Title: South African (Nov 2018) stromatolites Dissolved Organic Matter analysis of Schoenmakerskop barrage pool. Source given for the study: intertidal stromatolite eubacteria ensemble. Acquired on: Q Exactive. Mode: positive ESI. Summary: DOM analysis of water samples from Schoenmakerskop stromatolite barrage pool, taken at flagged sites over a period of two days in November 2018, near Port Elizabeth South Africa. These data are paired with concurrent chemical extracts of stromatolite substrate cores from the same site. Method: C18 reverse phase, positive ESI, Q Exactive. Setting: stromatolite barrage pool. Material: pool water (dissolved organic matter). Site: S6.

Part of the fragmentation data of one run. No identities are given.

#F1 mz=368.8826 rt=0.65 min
m/z (Th)	84.044	84.081	87.044	104.107	128.070	138.055	164.071	164.921	305.115	305.149	325.124	337.170	351.114	351.159
intensity	41	36	35	42	75	100	38	64	42	43	61	37	42	40

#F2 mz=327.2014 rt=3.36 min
m/z (Th)	84.081	89.060	109.065	133.086	175.075	177.090	263.090	267.208	281.095	283.147	309.093	309.124	309.150	309.183
intensity	46	84	38	64	39	37	51	50	45	45	100	45	42	52

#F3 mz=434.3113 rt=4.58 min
m/z (Th)	85.029	109.065	123.080	135.080	173.132	209.154	236.149	300.218	399.146	416.122	416.177	416.301	417.158	434.316
intensity	8	6	5	5	7	6	13	7	7	6	12	12	7	100

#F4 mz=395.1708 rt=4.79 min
m/z (Th)	109.065	173.096	271.133	285.087	285.146	313.079	313.143	331.118	331.154	345.107	359.149	360.149	377.163	395.167
intensity	36	28	32	42	26	39	30	28	49	49	51	26	73	100

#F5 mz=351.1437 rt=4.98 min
m/z (Th)	109.065	123.080	217.121	227.107	241.122	245.116	259.133	273.114	287.129	305.138	315.123	333.134	333.174	351.140
intensity	23	19	21	21	20	25	22	21	37	32	33	50	30	100

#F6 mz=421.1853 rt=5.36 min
m/z (Th)	109.065	123.081	151.076	297.149	311.164	321.138	339.160	357.133	357.171	375.185	385.168	403.137	403.181	421.183
intensity	34	33	27	33	32	30	35	42	52	28	45	43	68	100

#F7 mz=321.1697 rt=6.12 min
m/z (Th)	107.086	109.065	123.080	135.080	145.101	243.138	257.154	261.149	275.128	275.164	285.149	303.124	303.159	321.167
intensity	18	17	16	18	19	23	22	18	21	21	27	23	43	100

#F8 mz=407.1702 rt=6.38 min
m/z (Th)	107.085	109.065	123.080	135.080	145.101	161.096	271.166	283.133	343.154	361.165	371.148	389.158	389.197	407.165
intensity	56	55	58	58	52	53	56	52	85	72	63	100	71	98

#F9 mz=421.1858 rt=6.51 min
m/z (Th)	107.085	109.065	119.086	121.101	123.080	145.101	149.096	339.159	345.976	357.170	375.181	385.161	403.072	403.172
intensity	49	52	43	38	44	39	42	42	90	55	47	60	47	100

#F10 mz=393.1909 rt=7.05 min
m/z (Th)	95.086	99.044	107.085	109.065	109.101	119.085	121.101	133.101	135.080	137.096	179.106	347.186	357.169	375.180
intensity	51	40	59	47	45	43	45	53	42	50	59	41	40	100

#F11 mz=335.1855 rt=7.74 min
m/z (Th)	81.070	107.085	109.101	119.085	121.101	133.101	143.118	147.117	159.117	271.169	289.180	317.175	317.211	335.185
intensity	26	36	29	29	24	28	48	29	29	38	26	54	31	100

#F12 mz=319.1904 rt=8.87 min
m/z (Th)	81.070	93.070	95.085	107.085	109.101	119.085	121.101	133.101	145.101	159.117	273.184	301.179	301.216	319.190
intensity	39	33	51	51	43	37	43	32	42	33	31	50	60	100

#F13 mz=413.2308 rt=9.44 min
m/z (Th)	81.070	93.070	95.086	105.070	107.086	109.065	109.101	119.085	121.101	145.101	243.099	310.274	395.224	413.236
intensity	44	38	47	36	48	35	44	38	38	37	39	42	49	100

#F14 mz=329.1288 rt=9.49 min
m/z (Th)	81.070	93.070	95.085	105.070	107.086	109.101	119.086	121.101	145.101	159.117	269.153	283.169	311.164	329.129
intensity	12	12	13	11	12	10	12	10	11	9	11	11	19	100
